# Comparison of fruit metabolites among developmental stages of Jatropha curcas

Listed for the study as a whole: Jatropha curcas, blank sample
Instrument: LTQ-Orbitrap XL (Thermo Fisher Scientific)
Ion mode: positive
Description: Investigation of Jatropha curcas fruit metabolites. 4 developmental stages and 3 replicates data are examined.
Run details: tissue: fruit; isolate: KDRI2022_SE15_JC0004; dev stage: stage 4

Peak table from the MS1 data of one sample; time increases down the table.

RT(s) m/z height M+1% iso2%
437 291.020 2.1e5 - -
437 306.997 1.7e5 - -
437 383.004 1.2e5 - -
437 250.153 1.0e5 - -
437 231.098 1.0e5 - -
437 152.071 6.1e4 - -
439 248.982 4.5e5 - -
439 381.079 2.9e5 16 -
439 386.108 1.4e5 - -
439 189.123 1.2e5 - -
439 211.019 8.5e4 - -
439 204.033 8.3e4 - -
439 284.134 7.9e4 - -
439 281.008 6.8e4 - -
439 205.064 6.8e4 - -
439 290.009 4.4e4 - -
441 360.150 3.6e5 - -
441 424.064 1.7e5 19 -
441 284.018 5.4e4 - -
441 553.261 4.7e4 - -
441 254.123 4.7e4 - -
441 206.045 4.4e4 - -
443 139.050 3.1e5 5 -
443 190.071 2.7e5 - -
443 224.055 2.6e5 - -
443 403.135 1.7e5 22 -
443 247.129 1.6e5 - -
443 157.011 9.6e4 - -
443 210.016 7.4e4 - -
443 202.071 6.3e4 - -
443 365.030 5.7e4 - -
443 429.045 4.8e4 - -
445 244.034 6.9e4 - -
446 226.092 5.2e4 - -
448 829.393 1.1e5 64 -
448 546.279 7.4e4 - -
448 593.941 5.5e4 - -
448 305.008 5.4e4 - -
448 252.217 4.6e4 - -
450 192.087 8.9e4 - -
